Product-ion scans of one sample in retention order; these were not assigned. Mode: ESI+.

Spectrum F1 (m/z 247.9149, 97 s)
- m/z 110.0701: 12
- m/z 112.0854: 6
- m/z 120.0790: 11
- m/z 130.0636: 100
- m/z 131.0681: 8
- m/z 154.0729: 6
- m/z 217.1319: 5
- m/z 233.1520: 9
- m/z 245.1280: 22
- m/z 247.9163: 34

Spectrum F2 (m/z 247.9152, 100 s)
- m/z 98.0580: 10
- m/z 98.9538: 3
- m/z 103.0519: 5
- m/z 110.0703: 14
- m/z 112.0861: 7
- m/z 120.0796: 14
- m/z 125.0708: 3
- m/z 130.0638: 100
- m/z 131.0670: 13
- m/z 154.0724: 14

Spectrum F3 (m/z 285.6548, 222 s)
- m/z 103.0529: 19
- m/z 110.0696: 66
- m/z 120.0792: 100
- m/z 121.0819: 8
- m/z 166.0600: 10
- m/z 173.0921: 11
- m/z 178.1333: 6
- m/z 193.0963: 4
- m/z 234.1227: 5
- m/z 251.1483: 9

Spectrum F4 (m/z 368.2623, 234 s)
- m/z 110.0703: 10
- m/z 129.1010: 13
- m/z 169.1331: 5
- m/z 178.1352: 5
- m/z 223.1550: 12
- m/z 251.1501: 7
- m/z 362.9201: 8
- m/z 363.2525: 5
- m/z 366.7272: 18
- m/z 368.2625: 100

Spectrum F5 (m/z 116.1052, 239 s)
- m/z 106.0468: 9
- m/z 114.0893: 12
- m/z 116.1049: 100

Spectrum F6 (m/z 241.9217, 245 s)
- m/z 95.0836: 14
- m/z 98.0562: 21
- m/z 103.0536: 19
- m/z 105.0683: 25
- m/z 110.0693: 28
- m/z 120.0779: 35
- m/z 129.1009: 30
- m/z 130.0637: 100
- m/z 132.0995: 21
- m/z 154.0721: 23

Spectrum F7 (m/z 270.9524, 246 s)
- m/z 95.0835: 16
- m/z 101.1053: 7
- m/z 109.1000: 8
- m/z 129.1010: 100
- m/z 130.0850: 16
- m/z 147.1124: 8
- m/z 222.1600: 7
- m/z 257.1964: 21
- m/z 267.9529: 9
- m/z 270.9525: 30

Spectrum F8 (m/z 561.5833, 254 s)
- m/z 185.1646: 52
- m/z 186.1684: 8
- m/z 187.1075: 41
- m/z 201.1236: 5
- m/z 211.1417: 4
- m/z 213.1585: 25
- m/z 214.1642: 6
- m/z 353.2655: 4
- m/z 558.3041: 4
- m/z 561.5842: 100

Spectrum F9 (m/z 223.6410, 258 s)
- m/z 115.0528: 34
- m/z 117.0560: 30
- m/z 130.0638: 65
- m/z 130.0844: 19
- m/z 132.0796: 100
- m/z 142.0647: 36
- m/z 158.0841: 12
- m/z 159.0918: 84
- m/z 160.0959: 12
- m/z 170.0609: 31

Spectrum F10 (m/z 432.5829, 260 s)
- m/z 147.0751: 16
- m/z 226.1545: 26
- m/z 244.1287: 100
- m/z 244.1645: 27
- m/z 245.1312: 23
- m/z 328.6664: 19
- m/z 365.1825: 17
- m/z 413.2021: 25
- m/z 429.7324: 48
- m/z 430.2324: 18

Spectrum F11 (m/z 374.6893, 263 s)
- m/z 147.1117: 18
- m/z 167.0817: 73
- m/z 185.0919: 35
- m/z 215.0844: 11
- m/z 217.1335: 23
- m/z 233.0952: 36
- m/z 244.1653: 100
- m/z 245.1289: 10
- m/z 245.1490: 13
- m/z 245.1680: 12

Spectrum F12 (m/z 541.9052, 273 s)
- m/z 129.1007: 8
- m/z 245.1278: 6
- m/z 361.9425: 6
- m/z 409.2910: 6
- m/z 427.2537: 3
- m/z 466.3498: 3
- m/z 532.9020: 3
- m/z 533.3956: 3
- m/z 540.3398: 2
- m/z 541.9059: 100

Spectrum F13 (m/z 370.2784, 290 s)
- m/z 129.1011: 17
- m/z 257.1965: 4
- m/z 356.2617: 3
- m/z 360.9375: 7
- m/z 361.2719: 4
- m/z 364.9372: 4
- m/z 366.2786: 58
- m/z 366.9471: 34
- m/z 367.2815: 8
- m/z 370.2782: 100

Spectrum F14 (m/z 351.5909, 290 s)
- m/z 110.0692: 9
- m/z 116.0692: 11
- m/z 120.0795: 100
- m/z 121.0817: 8
- m/z 129.1013: 9
- m/z 188.0707: 57
- m/z 205.0971: 62
- m/z 206.0997: 8
- m/z 274.9624: 8
- m/z 346.9177: 9

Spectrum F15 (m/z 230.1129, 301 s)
- m/z 103.0525: 53
- m/z 122.0589: 29
- m/z 131.0480: 35
- m/z 139.0856: 25
- m/z 149.0584: 27
- m/z 158.0808: 45
- m/z 159.0443: 100
- m/z 173.0598: 26
- m/z 200.1029: 40
- m/z 215.1061: 43

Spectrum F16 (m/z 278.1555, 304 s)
- m/z 120.0793: 11
- m/z 129.1012: 100
- m/z 135.0249: 15
- m/z 149.0990: 12
- m/z 178.0689: 14
- m/z 192.0937: 10
- m/z 200.1398: 22
- m/z 220.0885: 18
- m/z 231.1121: 34
- m/z 257.1992: 21

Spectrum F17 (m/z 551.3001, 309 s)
- m/z 200.1395: 14
- m/z 215.1387: 5
- m/z 228.1337: 8
- m/z 229.1544: 11
- m/z 325.1863: 4
- m/z 326.2073: 100
- m/z 327.2103: 16
- m/z 360.1919: 4
- m/z 437.7367: 13
- m/z 438.2373: 5

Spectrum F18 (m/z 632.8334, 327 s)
- m/z 147.0761: 9
- m/z 230.1123: 6
- m/z 244.1292: 100
- m/z 245.1301: 12
- m/z 357.2140: 6
- m/z 360.1921: 11
- m/z 365.2177: 15
- m/z 609.3411: 22
- m/z 610.3437: 10
- m/z 628.3518: 6

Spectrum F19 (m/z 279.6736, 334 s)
- m/z 95.0839: 8
- m/z 101.1057: 10
- m/z 129.1010: 100
- m/z 130.0846: 11
- m/z 130.1033: 8
- m/z 147.1117: 7
- m/z 222.1593: 5
- m/z 240.1706: 4
- m/z 257.1970: 15
- m/z 275.2077: 12

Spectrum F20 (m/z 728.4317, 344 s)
- m/z 183.1487: 12
- m/z 215.1384: 11
- m/z 217.1318: 12
- m/z 229.1546: 17
- m/z 245.1265: 25
- m/z 342.1816: 10
- m/z 360.1921: 13
- m/z 530.2969: 100
- m/z 531.3009: 29
- m/z 728.4366: 14

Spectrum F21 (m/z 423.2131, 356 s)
- m/z 128.0690: 84
- m/z 129.1007: 13
- m/z 149.0220: 12
- m/z 156.0650: 27
- m/z 207.1122: 21
- m/z 232.1332: 11
- m/z 250.1431: 15
- m/z 379.2587: 11
- m/z 405.2018: 100
- m/z 406.2045: 22

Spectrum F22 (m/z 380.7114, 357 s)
- m/z 129.1001: 67
- m/z 130.0845: 31
- m/z 147.1125: 40
- m/z 159.0915: 39
- m/z 197.1293: 58
- m/z 229.1535: 100
- m/z 282.1938: 31
- m/z 296.1960: 61
- m/z 333.1939: 45
- m/z 371.7050: 74

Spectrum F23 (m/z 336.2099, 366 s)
- m/z 120.0793: 100
- m/z 122.0951: 44
- m/z 132.1004: 35
- m/z 171.1492: 27
- m/z 183.1310: 17
- m/z 195.1134: 14
- m/z 199.1440: 22
- m/z 204.0685: 17
- m/z 221.1900: 55
- m/z 222.1933: 18

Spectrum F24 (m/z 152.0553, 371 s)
- m/z 105.0428: 50
- m/z 107.0350: 39
- m/z 109.0815: 30
- m/z 121.0382: 32
- m/z 124.0740: 23
- m/z 128.0433: 24
- m/z 132.0438: 61
- m/z 132.1017: 28
- m/z 135.0268: 100
- m/z 152.0532: 27

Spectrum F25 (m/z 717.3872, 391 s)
- m/z 129.1006: 37
- m/z 216.0981: 41
- m/z 244.1278: 100
- m/z 245.1131: 55
- m/z 276.1703: 46
- m/z 329.1837: 78
- m/z 378.2756: 38
- m/z 440.2505: 76
- m/z 477.3447: 79
- m/z 700.4074: 39

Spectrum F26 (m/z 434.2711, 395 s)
- m/z 120.0791: 20
- m/z 132.1007: 50
- m/z 197.1277: 30
- m/z 247.1641: 21
- m/z 295.1891: 81
- m/z 295.6906: 26
- m/z 296.1964: 59
- m/z 342.1816: 17
- m/z 395.2651: 100
- m/z 396.2693: 18

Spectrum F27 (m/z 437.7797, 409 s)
- m/z 96.0785: 10
- m/z 116.0689: 9
- m/z 120.0793: 10
- m/z 124.0744: 100
- m/z 129.1011: 22
- m/z 132.0989: 10
- m/z 141.1008: 9
- m/z 156.0987: 8
- m/z 211.1437: 9
- m/z 267.2049: 17

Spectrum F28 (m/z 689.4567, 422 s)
- m/z 129.1008: 54
- m/z 197.1651: 24
- m/z 247.1438: 85
- m/z 342.2178: 45
- m/z 346.2127: 28
- m/z 360.2283: 84
- m/z 431.3006: 31
- m/z 459.2966: 63
- m/z 558.3641: 22
- m/z 689.4595: 100

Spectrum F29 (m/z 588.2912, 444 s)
- m/z 112.0742: 11
- m/z 122.0574: 8
- m/z 124.0744: 16
- m/z 130.0860: 11
- m/z 156.1005: 100
- m/z 157.1037: 12
- m/z 389.2068: 31
- m/z 390.2123: 8
- m/z 433.1948: 17
- m/z 588.2911: 18

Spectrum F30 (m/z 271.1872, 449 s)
- m/z 95.0836: 32
- m/z 98.0946: 100
- m/z 100.0742: 11
- m/z 124.1106: 81
- m/z 126.0898: 14
- m/z 137.0947: 12
- m/z 234.2213: 70
- m/z 235.2054: 47
- m/z 252.2316: 96
- m/z 253.2345: 19

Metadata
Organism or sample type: Xenorhabdus
Acquired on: impact
Preparation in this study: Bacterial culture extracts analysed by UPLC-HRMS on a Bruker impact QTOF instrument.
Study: Xenorhabdus Photorhabdus GoetheUni
Tags: Xenorhabdus, Photorhabus
Accession: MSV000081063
